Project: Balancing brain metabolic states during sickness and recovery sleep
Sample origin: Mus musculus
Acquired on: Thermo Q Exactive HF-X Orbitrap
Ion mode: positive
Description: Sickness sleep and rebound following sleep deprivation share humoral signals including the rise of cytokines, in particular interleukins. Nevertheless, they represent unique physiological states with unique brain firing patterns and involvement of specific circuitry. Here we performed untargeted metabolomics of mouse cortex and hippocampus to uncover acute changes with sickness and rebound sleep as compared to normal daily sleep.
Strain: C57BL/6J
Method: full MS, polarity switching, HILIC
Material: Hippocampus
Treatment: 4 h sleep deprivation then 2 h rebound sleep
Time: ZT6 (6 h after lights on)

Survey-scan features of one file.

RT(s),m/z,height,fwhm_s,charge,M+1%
402,158.044,6.3e5,15,-,-
403,125.071,3.3e6,35,-,-
403,175.071,1.5e6,10,-,-
403,155.010,4.6e5,17,-,-
404,190.049,7.4e5,130,-,-
404,261.144,6.8e5,8,-,-
404,140.143,5.9e5,20,-,-
405,246.130,1.0e6,9,2,21
405,212.090,9.5e5,7,-,-
405,315.157,8.3e5,69,-,-
405,119.085,2.9e5,45,-,-
406,172.116,8.0e5,191,-,-
406,491.252,6.7e5,8,-,-
406,126.055,3.2e5,10,-,-
407,268.103,5.7e5,6,-,-
407,98.071,5.4e5,5,-,-
408,245.160,1.3e6,12,1,11
409,73.065,4.5e5,205,-,-
409,112.048,3.8e5,5,-,-
409,416.183,2.8e5,10,-,-
411,206.138,3.1e5,8,-,-
412,487.177,3.4e6,8,1,20
412,224.127,2.3e6,18,-,-
412,212.098,2.2e6,9,-,-
412,455.179,1.7e6,10,1,17
412,144.080,5.8e5,11,-,-
412,126.055,5.0e5,6,-,-
412,366.076,2.8e5,10,-,-
413,222.097,1.1e6,19,1,7
413,146.060,9.8e5,10,-,-
413,212.121,7.2e5,12,-,-
413,118.065,6.7e5,14,-,-
413,159.091,5.4e5,9,-,-
413,227.078,4.5e5,8,-,-
413,113.047,4.1e5,9,-,-
413,203.102,3.4e5,12,-,-
414,348.065,4.4e5,10,-,-
414,112.060,3.7e5,10,-,-
414,132.080,3.0e5,10,-,-
415,186.076,1.5e6,16,-,-
415,244.128,3.2e5,9,-,-
416,124.087,5.9e6,36,-,-
416,204.086,4.0e6,17,1,7
416,212.090,1.1e6,11,-,-
416,205.118,2.7e5,11,-,-
417,245.076,2.7e6,10,1,9
417,282.082,3.8e5,8,-,-
418,209.055,9.0e5,10,-,-
418,126.055,5.5e5,9,-,-
418,155.045,4.2e5,10,-,-
418,132.076,3.1e5,55,-,-
420,148.096,1.4e6,12,1,6
420,125.036,7.4e5,32,-,-
420,204.053,6.2e5,23,-,-
421,193.997,4.5e5,39,-,-
421,208.045,4.1e5,18,-,-
421,338.049,3.3e5,21,-,-
421,228.071,2.8e5,18,-,-
421,97.005,2.7e5,24,-,-
422,212.089,1.3e6,17,-,-
422,313.982,9.2e5,28,1,19
422,161.096,3.5e5,62,-,-
423,72.081,3.8e6,5,-,-
424,212.120,1.0e6,16,-,-
424,183.043,8.6e5,10,-,-
424,174.160,3.9e5,12,-,-
424,340.046,2.8e5,20,-,-
425,212.098,1.9e6,4,-,-
425,152.056,1.5e6,10,-,-
425,212.102,1.2e6,6,-,-
425,144.065,8.7e5,19,-,-
425,198.097,2.8e5,25,-,-
426,162.076,2.1e6,13,1,5
427,203.139,9.3e5,12,-,-
427,367.142,4.0e5,13,-,-
427,140.068,3.4e5,10,-,-
429,119.089,5.1e6,11,1,8
429,123.096,1.4e6,10,-,-
429,711.067,1.4e6,24,-,-
429,84.081,1.1e6,7,-,-
429,212.069,1.0e6,15,-,-
429,254.080,8.2e5,9,-,-
429,709.070,7.2e5,16,-,-
429,133.060,5.5e5,9,-,-
429,719.056,3.6e5,15,-,-
429,235.165,3.6e5,7,-,-
430,713.065,1.8e6,19,1,14
430,212.089,1.2e6,28,-,-
430,717.058,7.6e5,16,-,-
430,241.178,5.2e5,7,-,-
430,213.092,4.9e5,39,-,-
431,210.060,1.7e6,19,-,-
431,212.090,1.4e6,6,-,-
431,83.060,1.1e6,9,-,-
431,212.119,1.1e6,18,-,-
431,194.102,9.4e5,10,-,-
431,166.072,9.0e5,14,-,-
431,153.075,5.0e5,8,-,-
431,124.111,4.6e5,8,-,-
432,160.096,2.7e6,11,1,5
432,118.096,6.2e5,7,-,-
432,335.109,5.2e5,9,-,-
432,274.075,4.2e5,7,-,-
432,170.102,3.6e5,8,-,-
432,212.104,3.5e5,11,-,-
432,258.108,3.1e5,11,-,-
433,111.117,1.2e6,220,-,-
433,70.065,7.8e5,3,-,-
433,139.111,5.1e5,131,-,-
433,126.066,3.3e5,14,-,-
433,118.076,3.2e5,6,-,-
434,315.157,6.2e5,8,-,-
434,175.057,3.8e5,7,-,-
435,116.060,9.2e5,5,-,-
435,282.146,6.6e5,9,-,-
435,122.094,4.1e5,5,-,-
435,117.067,3.7e5,5,-,-
438,75.075,5.4e6,6,-,-
438,447.115,6.3e5,163,-,-
438,155.010,5.6e5,8,-,-
438,157.122,4.7e5,132,-,-
439,122.094,1.5e6,9,-,-
441,327.157,2.1e6,10,1,12
441,121.087,1.5e6,11,-,-
441,333.171,1.4e6,10,-,-
441,83.060,1.0e6,6,-,-
441,240.108,7.6e5,12,-,-
441,157.097,5.8e5,8,-,-
441,222.112,2.8e5,85,-,-
442,134.117,9.0e5,15,-,-
442,237.147,8.0e5,9,-,-
442,231.133,7.1e5,8,-,-
442,243.161,3.3e5,6,-,-
442,116.435,3.0e5,7,-,-
442,115.708,2.8e5,8,-,-
443,219.174,4.4e5,328,-,-
445,231.170,3.3e6,11,1,12
445,198.088,1.7e6,15,-,-
445,116.075,5.1e5,10,-,-
447,116.081,1.6e6,7,-,-
447,141.999,9.5e5,8,-,-
447,204.123,5.2e5,9,-,-
447,122.088,5.1e5,10,-,-
447,102.066,3.6e5,5,-,-
447,119.085,3.1e5,64,-,-
447,164.994,3.1e5,10,-,-
447,139.119,2.8e5,12,-,-
448,190.143,1.0e6,12,1,12
448,230.042,3.2e5,9,-,-
449,146.081,5.3e6,10,1,5
449,213.015,7.3e5,8,-,-
450,192.065,1.0e6,9,-,-
451,122.081,3.5e6,8,-,-
451,147.076,4.3e5,16,-,-
451,225.131,3.4e5,79,-,-
452,104.107,3.3e5,15,-,-
452,204.098,3.0e5,9,-,-
452,104.062,2.9e5,14,-,-
453,391.959,3.5e5,25,-,-
454,128.107,5.6e6,32,-,-
454,247.165,4.5e6,9,1,10
454,135.101,3.2e6,21,-,-
454,146.117,2.5e6,5,-,-
454,199.036,1.2e6,8,-,-
454,786.162,4.8e5,10,1,35
454,84.081,3.5e5,11,-,-
456,189.123,4.2e6,7,1,6
456,143.081,1.2e6,10,-,-
456,162.106,6.7e5,6,-,-
456,306.080,6.5e5,10,-,-
456,162.076,6.3e5,9,-,-
456,153.053,3.0e5,10,-,-
456,166.107,3.0e5,57,-,-
456,155.070,2.9e5,35,-,-
457,162.095,2.5e6,6,-,-
457,162.128,2.5e6,7,-,-
457,203.052,1.1e6,8,-,-
457,130.066,3.9e5,14,-,-
457,158.092,3.4e5,10,-,-
458,180.086,8.2e5,8,-,-
458,198.097,7.1e5,6,-,-
459,212.120,9.3e5,14,-,-
459,162.100,7.8e5,14,-,-
459,247.128,5.1e5,10,-,-
459,159.065,4.1e5,64,-,-
459,141.091,3.7e5,78,-,-
459,214.101,3.1e5,8,-,-
459,369.212,3.0e5,15,-,-
460,123.044,4.6e6,4,1,12
460,224.128,2.7e6,84,-,-
460,202.180,1.2e6,27,1,12
460,85.028,5.8e5,11,-,-
460,195.122,4.2e5,17,-,-
460,190.082,3.7e5,10,-,-
461,102.091,2.6e6,12,-,-
461,103.039,1.1e6,11,-,-
461,107.085,3.5e5,235,-,-
461,116.143,3.4e5,68,-,-
461,171.149,3.0e5,15,-,-
461,419.314,2.8e5,21,-,-
